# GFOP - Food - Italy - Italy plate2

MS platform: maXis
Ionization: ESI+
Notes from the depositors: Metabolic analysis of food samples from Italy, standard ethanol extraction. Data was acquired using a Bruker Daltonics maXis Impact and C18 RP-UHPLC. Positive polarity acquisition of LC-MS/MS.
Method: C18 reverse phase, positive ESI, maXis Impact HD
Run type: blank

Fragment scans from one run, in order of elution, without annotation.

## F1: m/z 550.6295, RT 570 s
strong (>30%): 550.6271
medium (5-30%): 547.4842

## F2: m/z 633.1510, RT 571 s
strong (>30%): 633.1510
medium (5-30%): 287.0051 301.0565 355.0716 357.0699 358.0726 361.0235
weak (<5%): 223.0656 225.0385 225.0616 226.0447 227.0386 285.0089 299.0636 300.0691 356.0695 431.0844

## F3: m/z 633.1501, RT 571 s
strong (>30%): 633.1502
medium (5-30%): 223.0631 225.0600 299.0611 301.0610 356.0747 357.0704
weak (<5%): 162.9062 224.0598 226.0424 227.0434 355.0669 358.0689 361.0212 362.0281

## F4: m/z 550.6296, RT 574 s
strong (>30%): 550.6282
medium (5-30%): 298.3439
weak (<5%): 547.4838

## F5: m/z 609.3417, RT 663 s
strong (>30%): 609.3370
medium (5-30%): 283.2637 310.3102
weak (<5%): 324.2853 607.3175

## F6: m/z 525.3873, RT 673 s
strong (>30%): 522.5961 523.6003
medium (5-30%): 190.9034 523.3555
weak (<5%): 298.3419 523.4370

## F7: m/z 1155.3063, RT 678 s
strong (>30%): 309.2782 1155.2965
medium (5-30%): 311.2892 339.3243
weak (<5%): 310.2815 340.3319 353.3040 365.3423 1076.2502 1132.7767 1152.2953 1153.7516

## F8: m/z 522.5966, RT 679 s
strong (>30%): 522.5967
weak (<5%): 190.9033 270.3144

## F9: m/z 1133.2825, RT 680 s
strong (>30%): 309.2774 1133.2854
medium (5-30%): 310.2800 311.2942 339.3224 365.3401 1130.7815
weak (<5%): 133.0841 340.3284 1129.2789 1129.7863 1130.4058 1131.3860 1131.7195

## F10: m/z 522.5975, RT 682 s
strong (>30%): 522.5981

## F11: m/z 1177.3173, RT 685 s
strong (>30%): 1177.3112
medium (5-30%): 309.2762 310.2823 339.3275 1097.7660 1098.2615 1174.8314
weak (<5%): 311.2898 1098.7639 1099.2740 1173.7621 1174.7778

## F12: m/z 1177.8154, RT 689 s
strong (>30%): 309.2777 1177.8087
medium (5-30%): 310.2806 339.3280 1097.7601 1098.2594 1098.7697 1099.2618 1174.8275 1175.3108
weak (<5%): 340.3331 1099.7595 1123.0680 1145.7937 1146.2980 1175.7786 1176.2183
